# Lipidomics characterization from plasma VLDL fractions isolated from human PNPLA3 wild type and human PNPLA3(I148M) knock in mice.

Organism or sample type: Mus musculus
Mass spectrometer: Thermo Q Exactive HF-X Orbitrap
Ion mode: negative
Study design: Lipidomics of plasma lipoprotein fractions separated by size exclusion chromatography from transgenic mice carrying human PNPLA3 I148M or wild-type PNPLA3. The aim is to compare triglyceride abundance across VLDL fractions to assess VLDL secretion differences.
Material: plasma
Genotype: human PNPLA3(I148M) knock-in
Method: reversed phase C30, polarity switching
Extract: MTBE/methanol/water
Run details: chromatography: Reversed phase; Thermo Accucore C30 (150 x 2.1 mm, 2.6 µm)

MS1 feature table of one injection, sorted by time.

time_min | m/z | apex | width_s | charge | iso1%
16.59 | 228.9055 | 1.4e5 | 21 | - | -
16.59 | 315.0820 | 8.1e4 | 4 | - | -
16.59 | 259.9360 | 7.3e4 | 11 | - | -
16.59 | 386.1298 | 6.5e4 | 13 | - | -
16.61 | 396.8915 | 1.2e5 | 63 | - | -
16.61 | 292.0901 | 6.2e4 | 6 | - | -
16.61 | 576.8821 | 5.8e4 | 9 | - | -
16.61 | 920.9519 | 5.4e4 | 12 | - | -
16.62 | 248.7300 | 1.4e5 | 13 | - | -
16.62 | 248.8307 | 1.2e5 | 18 | - | -
16.62 | 311.1692 | 1.1e5 | 110 | - | -
16.63 | 230.0974 | 7.6e4 | 30 | - | -
16.65 | 262.9897 | 9.4e4 | 27 | - | -
16.65 | 652.8289 | 8.3e4 | 80 | - | -
16.66 | 560.8764 | 1.8e5 | 7 | - | -
16.66 | 225.8971 | 9.3e4 | 26 | - | -
16.66 | 301.1152 | 9.0e4 | 4 | - | -
16.66 | 247.7949 | 7.7e4 | 28 | - | -
16.66 | 840.9468 | 7.3e4 | 12 | - | -
16.68 | 357.1530 | 9.6e4 | 27 | - | -
16.68 | 300.0815 | 7.5e4 | 22 | - | -
16.71 | 301.5251 | 6.9e4 | 32 | - | -
16.72 | 690.9553 | 8.4e4 | 14 | - | -
16.74 | 357.1151 | 8.7e4 | 11 | - | -
16.74 | 248.8267 | 8.2e4 | 12 | - | -
16.74 | 278.1110 | 6.7e4 | 4 | - | -
16.75 | 523.5102 | 9.2e4 | 12 | - | -
16.75 | 208.0493 | 5.8e4 | 12 | - | -
16.77 | 358.0868 | 8.3e4 | 70 | - | -
16.78 | 258.9163 | 1.3e5 | 4 | - | -
16.78 | 224.9340 | 1.2e5 | 12 | - | -
16.78 | 249.0146 | 1.0e5 | 9 | - | -
16.78 | 259.9358 | 7.7e4 | 9 | - | -
16.80 | 709.6473 | 8.8e4 | 38 | - | -
16.81 | 582.8815 | 9.0e4 | 21 | - | -
16.81 | 762.6016 | 6.8e4 | 12 | - | -
16.81 | 216.1177 | 5.5e4 | 4 | - | -
16.83 | 292.0900 | 7.0e4 | 19 | - | -
16.84 | 550.8804 | 9.2e4 | 13 | - | -
16.84 | 208.0726 | 6.4e4 | 8 | - | -
16.86 | 509.4944 | 1.1e5 | 44 | - | -
16.86 | 468.4510 | 9.2e4 | 13 | - | -
16.86 | 758.9417 | 6.2e4 | 14 | - | -
16.86 | 616.8700 | 6.1e4 | 15 | - | -
16.87 | 453.4317 | 1.5e5 | 100 | - | -
16.87 | 209.1541 | 9.1e4 | 26 | - | -
16.87 | 413.0905 | 7.4e4 | 11 | - | -
16.87 | 471.9431 | 6.4e4 | 20 | - | -
16.89 | 248.7294 | 1.2e5 | 6 | - | -
16.89 | 280.0900 | 1.2e5 | 91 | - | -
16.89 | 232.9318 | 1.1e5 | 66 | - | -
16.89 | 253.0892 | 6.9e4 | 8 | - | -
16.90 | 248.8305 | 1.0e5 | 9 | - | -
16.90 | 357.1163 | 8.7e4 | 12 | - | -
16.90 | 590.8974 | 6.7e4 | 5 | - | -
16.93 | 249.2141 | 8.8e4 | 10 | - | -
16.93 | 301.1154 | 6.6e4 | 17 | - | -
16.95 | 555.4986 | 9.5e4 | 10 | - | -
16.95 | 248.8268 | 9.2e4 | 8 | - | -
16.96 | 317.9653 | 9.0e4 | 7 | - | -
16.98 | 446.9064 | 1.5e5 | 19 | - | -
16.98 | 224.9305 | 1.5e5 | 41 | - | -
16.98 | 920.9510 | 6.9e4 | 7 | - | -
16.98 | 610.8429 | 6.6e4 | 33 | - | -
16.98 | 241.0947 | 6.0e4 | 14 | - | -
16.99 | 550.8802 | 8.8e4 | 6 | - | -
17.01 | 300.0817 | 8.1e4 | 11 | - | -
17.01 | 550.9453 | 7.8e4 | 36 | - | -
17.02 | 467.4475 | 2.0e5 | 124 | - | -
17.02 | 249.0093 | 1.5e5 | 11 | - | -
17.02 | 925.6636 | 6.0e4 | 4 | - | -
17.02 | 294.1794 | 5.7e4 | 11 | - | -
17.04 | 306.9194 | 8.1e4 | 8 | - | -
17.04 | 425.4004 | 7.4e4 | 15 | - | -
17.04 | 238.0078 | 6.9e4 | 23 | - | -
17.04 | 288.9364 | 6.4e4 | 9 | - | -
17.05 | 859.6827 | 1.3e5 | 10 | - | -
17.05 | 590.8979 | 5.7e4 | 12 | - | -
17.05 | 262.1238 | 5.5e4 | 4 | - | -
17.06 | 552.9427 | 9.0e4 | 20 | - | -
17.06 | 372.1271 | 8.4e4 | 17 | - | -
17.06 | 484.9553 | 8.1e4 | 21 | - | -
17.06 | 709.6472 | 7.4e4 | 29 | - | -
17.06 | 743.5959 | 6.4e4 | 13 | - | -
17.08 | 249.9639 | 2.0e5 | 36 | - | -
17.08 | 439.8890 | 7.3e4 | 30 | - | -
17.08 | 763.6056 | 5.8e4 | 9 | - | -
17.09 | 693.6523 | 9.9e4 | 6 | - | -
17.09 | 719.5871 | 9.1e4 | 8 | - | -
17.09 | 230.0977 | 7.9e4 | 17 | - | -
17.09 | 231.0485 | 7.9e4 | 29 | - | -
17.09 | 245.9890 | 7.8e4 | 11 | - | -
17.09 | 415.9247 | 5.3e4 | 8 | - | -
17.11 | 224.9349 | 1.1e5 | 16 | - | -
17.11 | 262.9897 | 9.3e4 | 8 | - | -
17.11 | 454.4355 | 8.9e4 | 9 | - | -
17.11 | 540.8578 | 8.2e4 | 24 | - | -
17.11 | 278.1110 | 6.9e4 | 19 | - | -
17.12 | 247.9839 | 5.1e4 | 7 | - | -
17.14 | 703.5926 | 8.1e4 | 10 | - | -
